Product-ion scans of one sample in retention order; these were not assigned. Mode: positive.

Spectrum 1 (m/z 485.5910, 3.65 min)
```text
86.0960;6,
104.0523;11,
110.0694;6,
120.0818;15,
129.1038;17,
130.0882;11,
136.0774;15,
147.1149;16,
157.0595;6,
157.0963;10,
158.0993;11,
169.1039;6,
177.0555;8,
183.1454;7,
187.1039;11,
197.1292;6,
199.0726;7,
199.1389;6,
201.1234;10,
203.1205;31,
211.1391;9,
215.1388;21,
216.1419;9,
229.1532;100,
230.1560;21,
231.1118;5,
234.1155;9,
248.1582;6,
251.1467;6,
256.1653;7,
259.1104;10,
260.1958;6,
263.1376;9,
308.1992;8,
328.2189;8,
357.2537;10
```

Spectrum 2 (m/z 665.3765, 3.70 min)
```text
120.0803;23,
136.0728;13,
159.0782;14,
187.1073;12,
187.1416;26,
201.1229;90,
202.1237;11,
207.0672;14,
213.1178;11,
215.1371;54,
219.1315;55,
229.1190;100,
230.1184;13,
231.0994;17,
233.1692;12,
247.1107;61,
258.1474;29,
263.1404;16,
302.1722;11,
329.1809;12,
330.1638;18,
341.1865;10,
369.1782;11,
371.2294;14,
385.1862;12,
387.1891;11,
414.2328;11,
486.2632;15,
487.2494;12,
513.2942;14,
548.3102;11,
599.3309;16,
603.1880;12,
603.3190;15,
662.3438;13,
663.3773;14
```

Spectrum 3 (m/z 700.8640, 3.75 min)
```text
129.0688;2,
136.0735;5,
183.1495;5,
185.0911;3,
185.1610;3,
190.0553;2,
199.1752;2,
208.0511;2,
211.1439;5,
213.1192;2,
215.1437;3,
229.1526;100,
230.1547;11,
249.1581;10,
277.1514;5,
316.1337;3,
316.1862;12,
324.1487;2,
327.1616;2,
357.1793;3,
374.2017;3,
376.1916;5,
471.2495;3,
487.2872;3,
504.2239;2,
558.3316;4,
698.4123;2
```

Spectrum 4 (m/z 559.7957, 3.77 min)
```text
120.0819;23,
131.0808;100,
132.0847;18,
136.0749;16,
147.1141;26,
148.1186;16,
159.0751;89,
173.0889;16,
177.0541;18,
187.1077;18,
199.1827;20,
201.1223;46,
213.0846;21,
215.1395;56,
217.0821;40,
227.1754;19,
229.1528;38,
235.1036;15,
243.1385;20,
244.1662;14,
249.1219;16,
257.1577;31,
258.1432;32,
274.1033;67,
275.1050;21,
275.1715;37,
315.1562;15,
328.1763;19,
345.1587;20,
357.1357;32,
360.1607;14,
375.1489;53,
388.2505;18,
442.2193;15,
445.2741;64,
470.2219;18
```

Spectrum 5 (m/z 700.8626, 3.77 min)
```text
116.0671;5,
136.0759;4,
174.0563;5,
183.1484;4,
187.1047;4,
190.0502;3,
207.0647;4,
208.0583;6,
211.1445;6,
215.1369;5,
228.1326;4,
229.1533;100,
230.1581;10,
233.1218;3,
249.1550;4,
261.1248;6,
263.1394;4,
277.1520;8,
282.1881;5,
316.1893;16,
317.1889;6,
327.2007;7,
352.0955;8,
359.1231;3,
374.1931;5,
376.1817;20,
377.1813;4,
393.1779;4,
447.2577;4,
458.2101;3,
459.2966;4,
501.1933;4,
571.2747;5,
572.2683;4,
584.3187;4,
667.1626;3
```

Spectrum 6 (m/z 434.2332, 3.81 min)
```text
84.0826;15,
86.0975;31,
87.0566;13,
102.0523;18,
120.0787;18,
129.1019;45,
143.0464;17,
143.1154;14,
155.0829;15,
172.1130;13,
173.1286;21,
175.1159;52,
185.0518;15,
187.1116;12,
201.1239;15,
202.0819;21,
205.0918;14,
208.1066;15,
213.0446;16,
215.1131;23,
215.1383;32,
217.0846;21,
226.1213;29,
227.0639;13,
230.0751;20,
232.1378;87,
243.1483;18,
245.0756;24,
253.1283;14,
255.0578;13,
282.0688;23,
314.1834;12,
325.0614;20,
339.2000;13,
345.2206;100,
346.2228;16
```

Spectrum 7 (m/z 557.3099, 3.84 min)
```text
86.0993;38,
101.0721;54,
110.0750;16,
120.0818;85,
129.1031;21,
136.0762;27,
137.0792;18,
147.0798;17,
147.1142;33,
172.1131;15,
177.0541;18,
183.1491;51,
184.1496;17,
185.1678;16,
199.1779;24,
211.1423;33,
212.1445;19,
213.1249;20,
217.1368;24,
219.1332;16,
227.1717;15,
229.1184;22,
229.1552;43,
231.1109;100,
232.1154;22,
245.1264;31,
246.1778;23,
249.1210;78,
250.1281;18,
259.1057;52,
276.1352;35,
277.1197;19,
327.2036;24,
340.1891;17,
387.1599;38,
486.2839;25
```

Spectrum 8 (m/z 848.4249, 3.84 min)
```text
187.1076;8,
207.0621;5,
215.1057;5,
228.0604;100,
229.0659;20,
230.0688;4,
230.1634;4,
237.0692;4,
244.0844;5,
245.1284;5,
263.1305;4,
287.1026;6,
328.1929;4,
336.1063;4,
372.1823;5,
388.2137;4,
415.2077;5,
429.2024;10,
430.2121;4,
443.2119;15,
444.2080;6,
460.2287;4,
514.2863;8,
515.2896;6,
533.2274;5,
542.2767;21,
543.2802;16,
639.3265;4,
644.0229;4,
719.3544;5,
742.8230;5,
844.4744;4,
845.4180;7,
845.4957;8,
846.4376;8,
848.4239;12
```

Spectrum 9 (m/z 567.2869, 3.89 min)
```text
86.0981;5,
110.0718;4,
120.0774;5,
136.0763;100,
137.0765;12,
164.0694;3,
185.0888;3,
193.0953;6,
201.1236;5,
202.0868;6,
207.1254;9,
209.1070;4,
213.1262;7,
215.1422;6,
229.1104;4,
229.1528;9,
235.1179;34,
236.1213;5,
263.1404;3,
265.1169;73,
266.1195;11,
267.1231;4,
292.1290;13,
293.1112;52,
294.1133;7,
306.1577;4,
340.1959;13,
350.1360;16,
350.1755;5,
351.1337;4,
403.1643;4,
419.2438;7,
437.2482;59,
438.2522;16,
485.2082;6,
550.3326;11
```

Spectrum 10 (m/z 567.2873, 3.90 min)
```text
110.0707;4,
119.0500;4,
120.0830;7,
136.0755;100,
137.0775;8,
147.0428;3,
166.0613;4,
193.0955;5,
201.1228;3,
202.0848;7,
207.1221;6,
209.1033;5,
213.1239;3,
215.1366;3,
221.0895;4,
235.0815;3,
235.1186;29,
236.1250;3,
247.1077;3,
265.1172;63,
266.1213;10,
292.1282;8,
293.1127;36,
294.1151;7,
306.1547;7,
332.1201;3,
340.1978;10,
350.1328;16,
350.1792;6,
351.1337;3,
403.1611;3,
419.2433;5,
437.2489;40,
438.2584;7,
485.1984;4,
550.3364;8
```

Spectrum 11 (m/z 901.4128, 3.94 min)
```text
116.0706;9,
162.0573;20,
171.1093;13,
177.0601;9,
199.1074;9,
203.1000;14,
207.0634;20,
213.1240;14,
215.1338;24,
229.1543;100,
256.1369;8,
260.1197;14,
261.1252;8,
263.1440;18,
299.0874;8,
300.1505;22,
316.1866;9,
317.0888;8,
318.1671;66,
321.1798;10,
344.1761;9,
345.2125;27,
350.1539;13,
352.1146;9,
373.2091;19,
382.1663;11,
401.1594;8,
419.1767;20,
437.1778;9,
448.2270;8,
454.2703;14,
466.2491;11,
471.2512;9,
566.2410;18,
585.2663;14,
695.2227;8
```

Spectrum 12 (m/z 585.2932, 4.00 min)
```text
86.0976;4,
116.0715;6,
120.0817;13,
122.0612;8,
126.0516;3,
129.0985;3,
136.0750;5,
138.0546;23,
144.0984;4,
147.1105;3,
166.0492;100,
167.0501;13,
168.0501;3,
173.1251;3,
175.1163;5,
177.0535;4,
181.0961;9,
185.1642;11,
187.1405;5,
192.0660;4,
213.1623;3,
214.1624;4,
215.1396;4,
217.0844;3,
227.1096;3,
229.1133;5,
244.0974;4,
263.1381;5,
276.1709;4,
277.1575;4,
295.1623;29,
296.1748;4,
297.1548;6,
541.2679;8,
542.2698;3,
585.2932;24
```

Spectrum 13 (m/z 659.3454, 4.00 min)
```text
86.1015;5,
87.0506;5,
120.0779;7,
129.1033;5,
130.0633;4,
136.0757;5,
147.1098;5,
159.0922;4,
177.0529;8,
187.1466;20,
191.1129;4,
207.0690;7,
215.1389;100,
217.0824;4,
219.1194;5,
219.1541;5,
228.1301;5,
229.1207;6,
229.1551;7,
233.1555;10,
243.1302;5,
263.1347;4,
283.1483;4,
314.2040;4,
316.1856;7,
342.1864;4,
344.1820;4,
357.1835;7,
358.1595;6,
371.1977;6,
399.1770;4,
433.2075;6,
532.2597;11,
580.2802;5,
641.3306;5,
657.3931;7
```

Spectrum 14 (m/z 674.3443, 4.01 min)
```text
101.0740;7,
120.0787;6,
133.0610;5,
136.0780;10,
173.1288;9,
177.0566;12,
181.0478;5,
187.1414;15,
201.1206;16,
203.1318;6,
211.1407;8,
213.1315;5,
215.1382;100,
216.1429;26,
228.1448;6,
229.1550;21,
243.1355;5,
244.1267;9,
245.0822;6,
245.1259;8,
263.1377;9,
314.2128;9,
318.0956;6,
319.1427;5,
337.2292;5,
371.2299;5,
385.1461;5,
385.2037;17,
413.2027;5,
463.2509;10,
480.2714;6,
544.3009;7,
560.2685;8,
567.7733;6,
600.2918;6,
674.3447;19
```

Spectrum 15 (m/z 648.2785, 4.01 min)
```text
116.0721;7,
229.1534;40,
261.1588;19,
264.1234;7,
282.1312;7,
311.1743;10,
339.1704;28,
341.1859;22,
351.1702;20,
359.1960;24,
369.1804;73,
370.1842;8,
374.2436;20,
377.2073;17,
387.1911;63,
395.2165;8,
405.2016;43,
423.2122;18,
452.2533;59,
453.2580;7,
464.2544;22,
482.2650;92,
483.2682;13,
489.3082;14,
500.2751;77,
501.2766;10,
518.2871;40,
536.2973;25,
567.3185;65,
568.3228;10,
579.3163;13,
597.3294;100,
598.3319;16,
615.3396;17,
633.3497;38,
634.3550;6
```

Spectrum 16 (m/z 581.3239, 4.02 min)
```text
101.0717;10,
116.0738;9,
120.0815;6,
129.0999;6,
136.0763;17,
143.1160;7,
166.0533;6,
171.1450;6,
173.1271;6,
177.0561;12,
183.1139;6,
185.1637;100,
186.1647;6,
187.0791;7,
187.1076;6,
200.1869;7,
209.0826;6,
213.1577;94,
214.1629;10,
215.1294;6,
229.1408;8,
231.1133;9,
235.1462;24,
244.0807;7,
263.1382;6,
283.1334;8,
312.1817;8,
312.2309;35,
342.1951;7,
344.1440;7,
344.1823;7,
344.6832;7,
358.2010;8,
404.2219;6,
447.3051;8,
469.2377;7
```

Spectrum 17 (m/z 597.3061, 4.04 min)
```text
84.0465;13,
86.0990;34,
102.0574;23,
116.0717;25,
118.0865;49,
120.0827;20,
131.0480;16,
136.0403;18,
136.0764;15,
143.1162;100,
147.0777;31,
171.1122;54,
185.1681;13,
186.0863;13,
187.1078;30,
199.1789;25,
201.1208;33,
213.1594;13,
215.1368;21,
217.1540;18,
228.1299;22,
229.1537;29,
263.1408;14,
284.1992;32,
322.1430;13,
327.1963;16,
334.1644;18,
341.2199;17,
346.1234;37,
363.1505;14,
391.1930;22,
474.1906;24,
504.2876;27,
547.2595;13,
595.1561;23,
595.3128;14
```

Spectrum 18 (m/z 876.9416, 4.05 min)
```text
147.0752;16,
177.0551;21,
187.1062;17,
192.0560;14,
207.0624;31,
231.1686;17,
232.1768;15,
242.1443;13,
327.2325;19,
336.1089;24,
339.1049;22,
355.2338;26,
359.2097;17,
396.2089;12,
405.2150;17,
406.1937;34,
456.2665;13,
478.1356;14,
484.2710;53,
498.2523;14,
525.2671;27,
607.8013;13,
619.3361;13,
622.0290;13,
628.3398;45,
629.3228;15,
647.3328;100,
648.3428;31,
651.3516;16,
733.4187;18,
760.4252;100,
761.4183;27,
811.9512;12,
861.4722;24,
862.4662;18,
874.9384;13
```

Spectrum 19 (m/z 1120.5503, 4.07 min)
```text
133.0319;6,
177.0542;9,
181.0473;11,
192.0595;6,
207.0648;10,
208.0703;7,
213.1299;6,
239.0813;6,
247.1339;6,
251.0982;11,
334.0854;7,
352.1026;7,
380.1591;8,
398.1674;10,
485.1973;6,
493.2329;14,
497.2314;22,
498.2310;8,
611.3192;7,
628.2653;7,
628.3304;100,
629.3412;33,
651.1754;8,
651.3618;9,
705.3361;6,
706.3082;6,
741.4205;9,
762.3677;6,
870.4387;7,
890.3916;14,
891.3985;9,
989.4630;13,
990.4758;8,
1047.4200;6,
1066.7319;6,
1120.5552;88
```

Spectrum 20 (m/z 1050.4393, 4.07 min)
```text
235.1165;8,
257.0823;11,
330.1803;9,
352.0940;12,
362.1880;8,
426.1599;8,
433.2197;11,
446.1834;8,
491.2157;8,
502.2301;9,
513.2100;8,
520.2335;8,
522.1775;8,
538.2584;14,
598.3216;9,
614.2601;9,
625.2977;8,
632.2658;19,
633.3494;13,
635.2846;8,
642.2477;9,
643.2573;12,
651.3495;9,
660.2610;10,
661.3199;8,
667.2544;8,
740.3087;10,
782.3464;11,
786.3068;11,
798.3168;9,
832.3181;30,
833.3129;8,
916.8134;8,
945.3982;34,
946.3916;17,
1050.4407;100
```

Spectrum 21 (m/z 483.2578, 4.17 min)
```text
86.0975;20,
88.0779;15,
110.0707;19,
120.0823;100,
121.0867;21,
123.0485;18,
136.0738;19,
156.0791;60,
157.1322;26,
162.0931;15,
173.1308;25,
177.0563;23,
183.1092;15,
183.1468;18,
191.1091;19,
200.1304;20,
207.0670;18,
211.1314;18,
215.1380;17,
228.1322;32,
229.1147;43,
229.1378;19,
233.1619;28,
234.1612;16,
244.1668;19,
245.1231;20,
261.1615;41,
277.1210;16,
306.2114;16,
373.1851;23,
420.2846;22,
438.2997;45,
439.2939;20,
466.2857;74,
467.2874;34,
476.2433;14
```

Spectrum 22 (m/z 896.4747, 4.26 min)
```text
136.0737;14,
147.0779;10,
167.0673;8,
177.0524;12,
187.1117;9,
207.0652;9,
215.1378;24,
233.1284;29,
235.1385;8,
243.1250;14,
245.1368;7,
261.1243;40,
262.1318;17,
263.1389;11,
274.1425;7,
279.1017;14,
312.1474;8,
360.1500;7,
360.1881;25,
361.2030;15,
404.2241;8,
406.1960;11,
468.2376;7,
480.2927;8,
481.2760;8,
491.2838;100,
492.2923;31,
503.2461;10,
551.7997;8,
602.3249;8,
648.2958;7,
654.3333;19,
654.3751;9,
655.3473;7,
765.3777;17,
766.3912;13
```

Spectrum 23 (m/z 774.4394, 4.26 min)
```text
116.0738;10,
136.0724;8,
137.0625;8,
169.0942;8,
183.1470;8,
187.0677;10,
187.1028;9,
189.0873;8,
189.1225;7,
201.1229;13,
207.0614;14,
208.0629;7,
211.1399;7,
219.1424;22,
229.1516;100,
231.1769;7,
241.0821;8,
243.1519;7,
247.1409;12,
254.1433;8,
300.1517;20,
315.2132;8,
354.2006;9,
376.1754;7,
399.2493;7,
417.2575;10,
433.1601;7,
433.2132;29,
444.2532;7,
447.2321;12,
463.1783;8,
464.1903;11,
518.2963;34,
519.3031;10,
546.2872;24,
547.2928;8
```

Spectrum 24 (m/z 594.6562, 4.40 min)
```text
110.0731;4,
120.0808;8,
126.0235;8,
129.1029;11,
133.0631;4,
147.1134;3,
159.0919;11,
166.0595;5,
173.1332;4,
175.0814;3,
177.0576;4,
187.1070;5,
187.1469;3,
201.1220;4,
204.1329;13,
208.0649;7,
209.1344;6,
211.1467;4,
213.1680;5,
220.1074;6,
227.1746;5,
237.1380;12,
242.1553;4,
295.2440;4,
319.2380;5,
337.2492;18,
338.2619;8,
350.2258;5,
390.2162;6,
451.2565;3,
460.2526;5,
462.2675;100,
463.2668;19,
464.2748;7,
480.2776;21,
566.3005;5
```

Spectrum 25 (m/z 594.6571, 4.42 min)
```text
84.0836;6,
110.0712;7,
116.0759;5,
126.0214;6,
129.1028;12,
136.0777;4,
159.0924;13,
160.0926;4,
166.0628;12,
167.0661;4,
173.1340;4,
203.1324;4,
204.1336;17,
205.1320;4,
209.1362;9,
215.1363;5,
217.0849;6,
227.1084;4,
237.1320;24,
238.1364;8,
240.1316;9,
241.2019;5,
319.2418;11,
329.2102;4,
337.2506;28,
338.2520;9,
350.2150;9,
390.2203;8,
417.1588;6,
460.2509;6,
462.2678;100,
463.2674;36,
464.2663;7,
478.2594;8,
480.2773;21,
481.2835;6
```

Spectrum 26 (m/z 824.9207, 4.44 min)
```text
86.0946;4,
90.0531;4,
120.0787;3,
125.0508;4,
136.0756;3,
147.0977;3,
164.0423;3,
169.1200;4,
203.1015;100,
204.1023;28,
207.0659;9,
217.1139;4,
227.1035;3,
245.1244;4,
263.1365;5,
269.1271;3,
277.0583;3,
316.1842;14,
322.1738;5,
373.2662;3,
416.2514;4,
417.1748;3,
432.2190;3,
433.1802;4,
462.2628;5,
480.2718;6,
481.2733;3,
489.2551;3,
498.2072;6,
498.3095;3,
556.2529;3,
644.1937;4,
700.3824;3,
725.3922;3,
773.3562;4,
823.1037;3
```

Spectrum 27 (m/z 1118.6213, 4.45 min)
```text
177.0548;2,
207.0627;4,
227.1704;2,
248.1336;2,
300.0894;3,
312.2323;3,
326.2168;2,
326.2440;5,
376.2265;2,
425.3123;7,
426.3131;4,
489.3023;5,
498.2884;3,
513.2494;3,
531.1321;3,
531.2549;100,
532.2565;33,
533.2633;5,
560.3809;5,
588.3777;7,
589.3754;3,
647.3087;2,
685.4235;4,
694.3192;15,
695.3145;6,
793.3429;3,
793.3945;2,
794.3935;3,
795.3878;3,
846.3486;2,
871.5069;5,
972.5518;6,
973.5193;3,
1003.4686;2,
1042.2008;2,
1118.6211;43
```

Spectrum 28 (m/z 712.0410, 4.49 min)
```text
86.0975;13,
120.0824;9,
129.1042;5,
145.0960;8,
173.0929;10,
177.0544;3,
185.1646;100,
186.1689;11,
201.1233;4,
207.0627;4,
213.1599;48,
214.1164;21,
214.1597;10,
215.1355;8,
229.1134;2,
229.1554;3,
237.1162;5,
244.1651;4,
262.1140;3,
263.1298;3,
268.1662;3,
269.1838;2,
286.1849;3,
314.2052;10,
315.2064;3,
327.2091;5,
330.1660;2,
339.2387;2,
367.2288;3,
385.2458;6,
395.1926;3,
434.2423;3,
523.2677;3,
549.2278;3,
709.9477;2,
712.0414;3
```

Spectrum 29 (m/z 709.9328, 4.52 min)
```text
86.0952;6,
129.1002;6,
145.0950;3,
173.0884;5,
174.0918;2,
185.1624;100,
186.1250;2,
186.1661;20,
187.1389;4,
197.1230;3,
213.1573;68,
214.1159;17,
214.1605;13,
215.1395;8,
237.1249;3,
244.1624;6,
263.1334;2,
268.1588;3,
270.1730;3,
296.1915;4,
299.2045;8,
314.1491;3,
314.2061;11,
315.1967;4,
320.1599;3,
327.1976;13,
357.2380;2,
367.2253;7,
385.2377;5,
524.2800;4,
546.8362;5,
547.3351;2,
708.3105;2
```

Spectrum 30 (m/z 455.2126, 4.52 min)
```text
86.0952;2,
89.0378;5,
93.0694;2,
110.0714;6,
116.0695;2,
117.0346;7,
129.1047;3,
130.0866;3,
136.0505;2,
138.0653;3,
145.0272;39,
146.0337;3,
147.0674;2,
149.0578;5,
155.0859;2,
166.0592;3,
175.1150;7,
177.0521;100,
178.0564;11,
178.1366;2,
179.0610;4,
183.1478;3,
196.0771;3,
208.0810;2,
223.1509;3,
250.1193;2,
251.1392;2,
262.1391;2,
279.1695;7,
322.1433;2
```

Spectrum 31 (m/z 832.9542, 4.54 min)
```text
130.0611;3,
136.0730;2,
159.0861;9,
183.0716;4,
201.0798;4,
203.1022;2,
207.0585;2,
215.1310;2,
216.1283;2,
217.1101;4,
226.1077;2,
229.1494;100,
230.1526;19,
231.1577;4,
251.0988;8,
254.1100;8,
255.1109;2,
272.1202;8,
274.0989;11,
275.0970;4,
310.2103;4,
364.1808;9,
387.1401;12,
388.1501;2,
392.2061;9,
393.2172;3,
545.2319;2,
560.2989;3,
573.2166;6,
630.2385;8,
650.8721;2,
673.3754;3,
794.2899;2
```

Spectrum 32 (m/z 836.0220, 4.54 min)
```text
120.0807;2,
136.0722;9,
159.0891;3,
183.1417;3,
190.0479;3,
192.0650;2,
197.1257;3,
201.0797;3,
204.0783;4,
215.1370;4,
217.1117;3,
223.1019;5,
226.1072;4,
227.1197;2,
229.1492;100,
230.1519;22,
231.1548;5,
235.0930;2,
251.1010;8,
254.1085;6,
272.1161;3,
274.0992;8,
295.0950;3,
301.1100;3,
310.2069;3,
364.1796;10,
365.1839;3,
387.1460;14,
392.2214;3,
393.2033;3,
545.2258;3,
573.2257;3,
594.2825;3,
651.8637;4,
673.3910;5,
768.4064;2
```

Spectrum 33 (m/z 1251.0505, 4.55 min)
```text
177.0399;10,
229.1514;100,
230.1544;6,
244.1320;5,
267.0867;5,
281.1082;5,
297.1009;4,
315.2154;4,
316.0686;6,
318.0932;5,
336.0930;6,
352.0836;5,
391.1826;5,
392.2079;13,
420.2331;4,
438.1202;5,
449.3069;4,
509.1549;5,
583.1491;5,
616.1540;5,
1022.2944;5,
1091.3949;5,
1128.5242;6,
1242.0360;5,
1242.5366;7
```

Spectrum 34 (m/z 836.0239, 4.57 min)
```text
146.1295;6,
177.0488;13,
183.1478;7,
192.0584;8,
197.1253;16,
201.1114;15,
202.0534;7,
207.0520;7,
208.0667;8,
216.1304;8,
217.1107;19,
229.1483;100,
230.1557;8,
231.1567;10,
251.0916;16,
252.1396;7,
254.1142;8,
261.1216;8,
272.1171;8,
286.1659;8,
310.2036;13,
316.0675;7,
318.0751;7,
352.0984;8,
364.1805;8,
364.2515;7,
365.1837;7,
387.1395;9,
477.2691;8,
483.2343;7,
489.2814;11,
545.2351;8,
563.1823;8,
619.2576;7,
658.3247;9,
674.3726;8
```

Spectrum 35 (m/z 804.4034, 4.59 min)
```text
120.0489;5,
121.0857;5,
126.0209;6,
162.0496;9,
185.1637;5,
191.0615;5,
192.0636;5,
205.0945;7,
207.0654;19,
215.1358;100,
216.1393;18,
217.1043;7,
229.1507;13,
230.1161;5,
240.1660;6,
261.1469;6,
263.1318;5,
268.1711;6,
276.1682;5,
302.1153;5,
334.0847;8,
336.0957;5,
336.1924;5,
341.1039;5,
352.0956;5,
361.1766;5,
363.1645;6,
370.2020;5,
374.2418;10,
462.2669;10,
478.7286;5,
480.2920;5,
484.3087;5,
538.2776;7,
573.2739;5,
750.8629;6
```

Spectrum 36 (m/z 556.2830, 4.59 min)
```text
116.0669;6,
120.0822;6,
129.1063;6,
135.1150;6,
136.0751;16,
139.1187;7,
143.1193;13,
159.0904;7,
173.1252;8,
175.0801;7,
183.1490;6,
189.1227;7,
191.0958;6,
195.0722;6,
201.1066;8,
217.1090;6,
217.1471;7,
223.1330;7,
227.0957;7,
245.1209;6,
251.1081;6,
260.1876;7,
261.0400;10,
263.1272;8,
333.1895;7,
337.2601;8,
349.2047;6,
380.1389;9,
389.1724;7,
462.2635;24,
463.2649;6,
520.2806;7,
538.2609;12,
540.2888;9,
554.2403;100,
554.3326;12
```

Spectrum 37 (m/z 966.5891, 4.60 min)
```text
86.0960;18,
207.0716;14,
208.0597;10,
215.1374;30,
244.1297;12,
244.1634;100,
245.1653;25,
296.1925;18,
314.2083;11,
334.0886;11,
357.2521;44,
358.2477;9,
385.2482;25,
450.2989;19,
462.2666;55,
463.2646;10,
470.3377;16,
480.2850;25,
481.2770;16,
482.2754;12,
495.2941;11,
496.2763;11,
498.2863;23,
499.2554;13,
499.2965;18,
513.3015;35,
516.2894;17,
538.2849;23,
552.3184;12,
570.3267;18,
627.3453;10,
726.4076;59,
727.4086;23,
839.4919;72,
840.5009;36,
966.5835;45
```

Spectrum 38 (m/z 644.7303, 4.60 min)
```text
120.0802;26,
129.1062;13,
136.0721;14,
147.1066;16,
173.1268;15,
177.0530;12,
183.1107;15,
187.1467;13,
201.1231;34,
212.1018;59,
214.1213;12,
215.1366;21,
226.1572;24,
229.1558;12,
244.1658;100,
263.1402;12,
280.1678;19,
284.1971;14,
296.1906;41,
297.1974;13,
313.1852;15,
314.1460;11,
325.1836;22,
326.1755;13,
327.1980;12,
342.1715;12,
357.2455;43,
358.2513;12,
385.2521;20,
453.2455;14,
526.3065;12,
554.2460;31,
569.3852;11,
627.3392;14,
640.4391;22,
641.4550;14
```

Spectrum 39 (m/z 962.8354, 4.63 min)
```text
116.0645;8,
177.0569;8,
207.0707;8,
208.0653;10,
215.0990;8,
215.1363;100,
216.1421;17,
229.1550;7,
234.1085;6,
244.1641;24,
268.1722;8,
298.1336;13,
306.1385;11,
326.2259;16,
327.2396;6,
337.2625;7,
347.2290;7,
374.2768;6,
385.2281;10,
430.2491;7,
442.1841;7,
446.2873;10,
450.2923;9,
462.2640;15,
464.2740;7,
480.2849;13,
498.2598;9,
499.2879;7,
513.3140;10,
516.2910;6,
517.2704;9,
538.2502;7,
726.3968;14,
726.4480;6,
809.3668;8,
960.5137;8
```

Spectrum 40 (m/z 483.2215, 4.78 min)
```text
85.0317;2,
95.0885;3,
113.0244;3,
123.0787;2,
141.0173;3,
151.0750;100,
152.0809;5,
175.0733;14,
176.0855;2,
177.0948;4,
184.0709;2,
189.0925;2,
191.1051;20,
192.1113;4,
205.1245;3,
216.0750;3,
217.0883;6,
226.1143;2,
271.1708;4,
289.1847;5,
290.1827;3
```

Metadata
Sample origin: Mus musculus
MS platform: maXis
Preparation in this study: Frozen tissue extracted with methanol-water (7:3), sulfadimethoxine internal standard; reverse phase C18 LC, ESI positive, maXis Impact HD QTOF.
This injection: material: caecum; health: healthy; method: C18 reverse phase, ESI positive, maXis Impact HD; extract: methanol-water (7:3); background: antibiotic treated (ampicillin, vancomycin, neomycin, metronidazole); treatment: gavage of phenylalanocholic, leucocholic and tyrosocholic acid mix
Study: Antibiotic Mice All Tissue
MassIVE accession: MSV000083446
